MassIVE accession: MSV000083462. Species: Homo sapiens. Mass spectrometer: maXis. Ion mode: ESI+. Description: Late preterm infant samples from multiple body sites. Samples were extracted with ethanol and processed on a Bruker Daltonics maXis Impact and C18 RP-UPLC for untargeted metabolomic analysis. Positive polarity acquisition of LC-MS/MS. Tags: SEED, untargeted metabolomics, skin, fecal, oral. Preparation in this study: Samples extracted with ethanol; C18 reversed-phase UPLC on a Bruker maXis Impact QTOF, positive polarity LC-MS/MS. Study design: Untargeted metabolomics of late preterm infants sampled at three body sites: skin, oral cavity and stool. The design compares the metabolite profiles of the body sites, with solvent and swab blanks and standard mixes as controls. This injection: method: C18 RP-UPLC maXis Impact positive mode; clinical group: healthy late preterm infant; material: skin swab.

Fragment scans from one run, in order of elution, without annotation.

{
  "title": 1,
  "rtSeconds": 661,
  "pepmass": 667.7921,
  "masses": [667.792, 438.294, 505.338, 467.305, 175.134, 525.351, 447.297, 117.094, 621.433, 380.248, 389.258, 558.021, 409.268],
  "heights": [999, 54, 51, 35, 35, 32, 31, 30, 30, 28, 28, 26, 25]
}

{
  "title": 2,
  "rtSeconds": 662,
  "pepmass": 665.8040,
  "masses": [621.419, 232.113, 447.293, 663.468, 438.785, 371.244, 175.136, 99.082, 117.092, 342.222, 622.424, 313.201, 150.067],
  "heights": [999, 938, 772, 710, 694, 577, 483, 472, 455, 439, 439, 427, 422]
}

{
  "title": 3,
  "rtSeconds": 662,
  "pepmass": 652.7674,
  "masses": [337.107, 338.108, 649.106, 649.447, 117.092, 108.087, 621.423, 115.077, 447.297, 157.124, 389.250, 166.131],
  "heights": [999, 255, 155, 102, 95, 75, 64, 44, 42, 42, 42, 41]
}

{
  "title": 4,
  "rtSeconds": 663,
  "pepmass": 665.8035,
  "masses": [447.297, 496.333, 505.339, 563.376, 117.093, 438.288, 467.316, 174.072, 409.266, 389.253, 663.475, 233.172, 448.291, 371.239, 621.412, 203.090, 622.417, 175.133, 503.329, 525.864, 261.134, 291.221, 380.752, 351.225, 255.159, 313.194, 410.264, 342.224, 379.247, 554.388],
  "heights": [999, 716, 690, 654, 625, 549, 527, 498, 480, 469, 465, 454, 418, 410, 385, 370, 363, 352, 334, 334, 330, 330, 323, 320, 316, 312, 301, 294, 283, 276]
}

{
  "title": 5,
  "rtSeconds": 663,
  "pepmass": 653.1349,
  "masses": [337.107, 338.106, 108.087, 389.256, 117.093, 87.046, 505.332, 621.417, 563.379, 99.081, 157.120, 447.291],
  "heights": [999, 199, 105, 84, 81, 64, 60, 58, 46, 45, 44, 43]
}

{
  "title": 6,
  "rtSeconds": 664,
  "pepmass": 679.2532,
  "masses": [365.137, 337.106, 366.144, 338.108, 677.411, 288.879, 677.457, 292.875],
  "heights": [999, 568, 226, 156, 122, 59, 59, 57]
}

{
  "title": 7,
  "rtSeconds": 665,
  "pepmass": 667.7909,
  "masses": [667.792, 467.310, 447.296, 621.420, 438.290, 389.252, 409.268, 448.292, 380.247, 505.335, 380.754, 467.811, 525.346, 496.829, 554.366, 186.127, 563.383, 117.090, 496.332, 622.427, 371.236, 408.257, 313.198, 351.734, 331.206, 365.137, 409.767, 115.075, 438.789, 429.289],
  "heights": [999, 41, 39, 33, 31, 30, 30, 29, 28, 27, 25, 21, 21, 20, 18, 17, 17, 17, 17, 17, 16, 16, 15, 15, 14, 14, 12, 12, 11, 11]
}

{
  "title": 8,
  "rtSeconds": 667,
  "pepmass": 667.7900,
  "masses": [667.792, 505.339, 389.255, 447.294, 563.379, 438.289, 621.417, 525.348, 496.330, 467.313, 409.269, 380.249, 351.228, 117.090, 438.789, 380.746, 448.294, 467.809, 622.428, 313.198, 525.856, 342.221, 496.826, 503.323, 409.765, 175.134, 506.343, 157.103, 526.357, 261.133, 497.337, 429.286],
  "heights": [999, 36, 35, 34, 33, 29, 28, 23, 22, 22, 21, 21, 20, 19, 17, 15, 15, 15, 14, 14, 13, 13, 13, 12, 12, 12, 12, 11, 11, 11, 11, 10]
}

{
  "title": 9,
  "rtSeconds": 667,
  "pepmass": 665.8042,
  "masses": [505.338, 467.312, 438.289, 409.271, 621.421, 447.292, 563.378, 389.251, 117.092, 175.133, 380.244, 380.746, 525.343, 554.371, 157.105, 186.124, 438.793, 261.136, 232.116, 409.770, 663.474, 313.197, 467.809, 496.840, 622.420, 410.269, 331.211, 448.300, 503.318, 545.366, 204.092, 496.322],
  "heights": [999, 968, 783, 720, 663, 657, 607, 604, 564, 477, 462, 460, 459, 397, 375, 375, 357, 348, 334, 332, 296, 292, 290, 285, 263, 256, 232, 223, 216, 207, 205, 205]
}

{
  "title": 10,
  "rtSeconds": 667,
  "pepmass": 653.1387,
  "masses": [337.105, 338.110, 117.092, 108.087, 447.293, 137.107, 389.252, 233.174, 157.122, 115.076, 175.133, 563.394, 291.216, 166.128, 429.283, 621.420, 331.208, 505.327, 313.199, 622.424, 445.283, 339.115],
  "heights": [999, 326, 240, 188, 170, 161, 128, 127, 118, 100, 99, 74, 72, 70, 70, 66, 59, 58, 55, 51, 50, 47]
}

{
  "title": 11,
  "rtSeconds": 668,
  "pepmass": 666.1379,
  "masses": [505.338, 447.296, 438.291, 621.421, 389.253, 496.333, 467.316, 563.378, 525.350, 409.272, 380.246, 409.768, 371.243, 438.795, 467.814, 175.133, 331.209, 117.091, 313.197, 506.345, 437.281, 525.860, 448.294, 380.747, 496.833, 342.218, 429.285, 663.469, 564.387, 554.370, 622.427, 439.290],
  "heights": [999, 822, 795, 718, 638, 622, 620, 603, 564, 537, 519, 511, 485, 432, 418, 403, 401, 379, 374, 372, 370, 350, 331, 329, 324, 310, 305, 293, 288, 272, 271, 255]
}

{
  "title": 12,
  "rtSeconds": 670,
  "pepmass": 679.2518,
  "masses": [365.137, 337.106, 366.142, 338.111, 288.879, 677.455, 677.410, 367.144, 290.883, 289.882, 339.115],
  "heights": [999, 533, 210, 144, 114, 95, 91, 85, 46, 44, 44]
}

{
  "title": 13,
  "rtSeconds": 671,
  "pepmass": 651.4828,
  "masses": [337.106, 108.086, 338.106, 117.090, 175.136, 648.443, 389.252, 233.178, 648.780, 648.107, 157.123, 331.214, 166.128, 447.294, 505.333, 563.388, 137.109, 115.074, 291.219, 313.202, 564.377, 390.257, 621.439, 79.065, 429.280, 503.320, 99.080, 195.148, 622.413, 87.047],
  "heights": [999, 313, 231, 211, 202, 163, 150, 146, 145, 141, 126, 120, 119, 110, 102, 90, 88, 80, 68, 57, 56, 53, 53, 53, 51, 49, 45, 45, 45, 44]
}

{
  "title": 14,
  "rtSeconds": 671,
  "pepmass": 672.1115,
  "masses": [668.459, 668.793, 669.129, 669.460, 286.884, 668.122, 621.421, 249.056, 204.089, 288.879, 670.439, 309.100, 389.250, 365.142, 209.025, 117.091, 668.393, 270.850, 423.190, 483.237, 672.118],
  "heights": [999, 692, 315, 207, 158, 155, 88, 83, 75, 75, 65, 63, 61, 60, 58, 56, 47, 46, 46, 45, 45]
}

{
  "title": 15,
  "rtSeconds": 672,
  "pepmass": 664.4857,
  "masses": [438.289, 621.427, 409.269, 447.296, 505.339, 389.255, 496.334, 467.307, 496.832, 563.378, 351.226, 380.245, 525.350, 380.750, 438.794, 467.814, 117.092, 342.220, 448.295, 554.378, 525.853, 409.772, 331.209, 622.424, 157.123, 371.243, 186.125, 506.340, 554.874, 175.072, 174.072, 439.291, 410.272, 564.373],
  "heights": [999, 976, 969, 855, 819, 807, 762, 752, 628, 628, 598, 561, 510, 508, 504, 478, 476, 476, 411, 383, 361, 358, 351, 322, 309, 306, 304, 286, 277, 274, 262, 257, 256, 249]
}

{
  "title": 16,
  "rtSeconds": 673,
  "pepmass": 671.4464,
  "masses": [668.127, 667.791, 668.461, 668.794, 669.125, 667.451],
  "heights": [999, 861, 756, 267, 98, 58]
}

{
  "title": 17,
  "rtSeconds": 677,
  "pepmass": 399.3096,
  "masses": [399.310, 352.675, 116.973, 133.975, 353.184, 353.678],
  "heights": [999, 128, 58, 52, 48, 47]
}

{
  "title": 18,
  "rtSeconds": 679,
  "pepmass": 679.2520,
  "masses": [365.137, 337.105, 677.118, 676.783, 677.459, 366.143, 338.109, 677.418, 621.422, 505.338, 389.254, 438.286, 288.884, 447.292, 409.273, 496.333, 525.352, 467.309, 563.377, 466.309, 175.135, 380.245, 670.455, 367.143],
  "heights": [999, 328, 141, 139, 119, 108, 101, 83, 66, 65, 63, 61, 57, 57, 56, 54, 53, 50, 47, 46, 44, 42, 42, 41]
}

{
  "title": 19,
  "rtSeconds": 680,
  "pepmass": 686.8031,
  "masses": [686.803, 409.267, 467.309, 496.331, 438.287, 447.294, 525.351, 157.106, 679.465, 117.089, 380.246, 389.254, 621.425, 563.385, 505.335, 380.753, 467.814, 342.221, 174.067, 244.164, 313.195, 496.834, 337.102, 175.136, 409.768, 438.791, 186.127, 554.379, 437.289, 290.161, 564.382, 371.253, 302.209, 351.733],
  "heights": [999, 77, 48, 47, 42, 37, 36, 34, 33, 30, 30, 30, 29, 29, 29, 25, 24, 22, 21, 21, 20, 20, 19, 19, 18, 18, 18, 16, 16, 15, 15, 15, 15, 15]
}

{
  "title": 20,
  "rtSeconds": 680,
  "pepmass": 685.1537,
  "masses": [467.315, 563.377, 389.249, 679.463, 447.294, 409.271, 380.246, 496.328, 117.091, 496.836, 337.107, 438.290, 621.423, 215.151, 232.114, 313.200, 467.814, 680.464, 525.852, 525.354, 157.120, 505.343, 409.765, 554.366, 290.150, 661.455, 438.799, 99.084, 516.359],
  "heights": [999, 999, 941, 909, 864, 833, 820, 779, 771, 726, 721, 712, 708, 672, 659, 627, 582, 578, 546, 524, 506, 470, 426, 421, 412, 385, 376, 354, 340]
}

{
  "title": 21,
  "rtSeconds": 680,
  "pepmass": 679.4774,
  "masses": [365.137, 337.107, 366.139, 677.123, 677.416, 676.791, 389.257, 438.283, 338.109, 409.770, 447.298, 496.342, 467.308, 117.090, 438.785, 290.886, 505.335, 351.229, 563.383, 175.138, 380.242, 186.123, 677.799, 525.353, 554.377, 621.429, 322.208, 495.322, 467.809, 525.854, 496.819, 409.260],
  "heights": [999, 506, 266, 231, 181, 160, 126, 122, 120, 120, 114, 95, 87, 77, 73, 63, 62, 55, 55, 55, 55, 53, 52, 48, 47, 46, 45, 45, 44, 44, 42, 40]
}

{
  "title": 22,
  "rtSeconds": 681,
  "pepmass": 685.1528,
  "masses": [438.288, 496.330, 447.296, 117.091, 505.334, 467.307, 679.464, 563.384, 389.248, 554.877, 380.248, 525.349, 621.416, 351.227, 438.793, 175.138, 564.376, 186.123, 351.723, 273.187, 622.419, 554.377, 233.173, 331.207, 157.101, 313.195, 338.105, 661.450, 467.816, 409.765, 337.109, 448.297, 350.223],
  "heights": [999, 828, 754, 720, 713, 703, 679, 555, 478, 473, 425, 415, 411, 382, 382, 380, 358, 341, 327, 322, 310, 305, 290, 286, 274, 252, 252, 247, 243, 230, 223, 223, 221]
}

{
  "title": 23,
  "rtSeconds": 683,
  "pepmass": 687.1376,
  "masses": [687.138, 438.290, 505.334, 409.270, 467.311, 389.251, 447.292, 496.332, 679.469, 563.378, 621.423, 117.093, 496.834, 525.352, 467.817, 554.373, 175.132, 612.417, 680.465, 351.226, 438.797, 583.400, 157.125, 380.248, 487.320, 371.244, 99.080, 380.750, 174.077, 215.141, 313.200, 506.350, 351.725, 497.328, 322.208, 331.209],
  "heights": [999, 52, 52, 49, 49, 47, 45, 44, 43, 38, 35, 34, 32, 31, 27, 27, 24, 23, 22, 21, 21, 19, 19, 19, 18, 18, 18, 15, 15, 15, 15, 15, 15, 15, 14, 13]
}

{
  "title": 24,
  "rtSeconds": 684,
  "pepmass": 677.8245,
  "masses": [365.137, 337.108, 467.315, 366.142, 438.291, 467.812, 409.265, 338.110, 525.352, 447.289, 389.253, 117.092, 505.333, 409.774, 157.104, 496.836, 380.254, 496.328, 186.126, 233.178, 351.227, 342.222, 525.851, 438.786, 554.383, 661.456, 288.877, 545.362, 175.132, 583.384, 466.305, 215.144, 621.418, 331.206, 563.367, 115.078],
  "heights": [999, 510, 227, 211, 176, 163, 139, 139, 136, 128, 126, 121, 119, 111, 90, 87, 83, 83, 65, 63, 63, 60, 60, 59, 59, 59, 57, 55, 54, 52, 51, 49, 46, 45, 43, 42]
}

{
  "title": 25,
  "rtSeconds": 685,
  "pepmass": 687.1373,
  "masses": [687.138, 409.269, 467.308, 679.463, 447.293, 380.248, 563.374, 505.334, 438.288, 389.253, 467.815, 496.332, 680.463, 525.352, 525.854, 621.416, 429.284, 186.125, 351.222, 496.835, 313.203, 175.135, 583.399, 380.752, 622.426, 409.775, 438.791, 117.094, 554.369, 448.297, 371.238, 342.218, 331.210, 487.318, 157.121, 506.340],
  "heights": [999, 53, 51, 48, 46, 40, 31, 29, 29, 29, 27, 27, 25, 23, 23, 22, 21, 20, 20, 18, 18, 17, 15, 14, 14, 14, 14, 14, 13, 12, 12, 12, 11, 10, 10, 10]
}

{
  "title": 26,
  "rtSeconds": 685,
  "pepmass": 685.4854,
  "masses": [679.459, 409.265, 438.289, 447.293, 621.417, 496.335, 496.833, 467.311, 505.329, 563.380, 389.254, 380.248, 186.125, 554.374, 117.091, 583.397, 380.752, 525.356, 438.787, 467.812, 525.859, 337.102, 157.104, 680.453, 232.113, 331.210, 448.296, 468.312, 466.303, 622.425, 322.206, 313.200, 371.238],
  "heights": [999, 905, 797, 740, 736, 697, 675, 661, 578, 572, 495, 477, 438, 425, 384, 382, 362, 330, 319, 299, 277, 267, 266, 263, 260, 240, 234, 230, 219, 216, 201, 197, 197]
}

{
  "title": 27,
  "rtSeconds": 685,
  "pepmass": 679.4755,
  "masses": [365.138, 337.107, 467.311, 447.297, 496.335, 380.248, 438.289, 366.141, 409.269, 389.252, 677.411, 409.774, 505.336, 563.383, 380.751, 117.091, 525.359, 313.201, 525.856, 554.880, 467.811, 621.413, 351.224, 157.104, 496.834, 233.176, 448.296, 338.112, 175.133, 438.789, 583.393, 108.086, 288.879, 526.362, 371.241, 331.209],
  "heights": [999, 459, 354, 316, 294, 276, 259, 254, 233, 197, 164, 159, 146, 145, 140, 136, 129, 124, 123, 122, 118, 114, 111, 94, 94, 93, 91, 87, 84, 79, 75, 73, 72, 66, 64, 63]
}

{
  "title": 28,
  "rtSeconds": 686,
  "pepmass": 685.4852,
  "masses": [679.463, 380.247, 409.269, 438.290, 389.254, 505.336, 467.310, 447.292, 621.420, 496.330, 525.350, 563.383, 467.810, 496.838, 680.468, 438.788, 175.132, 380.747, 157.103, 554.373, 409.770, 583.397, 157.123, 371.245, 331.213, 564.384, 313.202, 155.081, 525.858, 117.091, 503.320, 622.428, 215.147, 233.175, 342.225, 681.464],
  "heights": [999, 928, 872, 861, 853, 822, 804, 793, 747, 567, 510, 479, 444, 424, 424, 420, 375, 355, 304, 291, 282, 272, 270, 266, 260, 258, 252, 251, 249, 237, 237, 236, 231, 224, 220, 220]
}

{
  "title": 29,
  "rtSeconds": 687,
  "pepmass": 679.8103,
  "masses": [365.137, 337.107, 438.289, 380.247, 447.294, 467.312, 409.267, 117.092, 505.336, 366.142, 621.421, 389.252, 496.330, 467.816, 409.771, 563.377, 371.244, 525.354, 338.108, 342.220, 554.361, 175.133, 438.790, 351.223, 583.391, 496.829, 677.413, 313.201, 331.212, 525.852, 612.916, 186.118, 445.275, 115.076, 400.257, 157.123],
  "heights": [999, 399, 341, 291, 233, 217, 207, 202, 200, 197, 188, 184, 133, 130, 121, 121, 117, 114, 110, 109, 105, 101, 101, 100, 97, 88, 85, 82, 71, 71, 70, 70, 68, 67, 64, 60]
}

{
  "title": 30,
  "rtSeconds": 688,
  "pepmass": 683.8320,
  "masses": [438.291, 409.267, 447.296, 467.313, 621.419, 496.330, 389.251, 679.466, 467.813, 505.338, 117.090, 525.355, 438.792, 563.379, 554.376, 366.142, 496.836, 175.135, 313.199, 380.247, 365.134, 409.770, 680.463, 371.241, 583.396, 439.292, 351.229, 338.110, 612.410, 331.209, 497.330, 337.103, 525.852, 215.145, 622.430, 503.316],
  "heights": [999, 947, 834, 774, 711, 668, 656, 615, 589, 580, 527, 516, 510, 506, 479, 475, 475, 438, 419, 398, 394, 334, 320, 319, 277, 271, 265, 260, 252, 245, 244, 242, 232, 219, 218, 217]
}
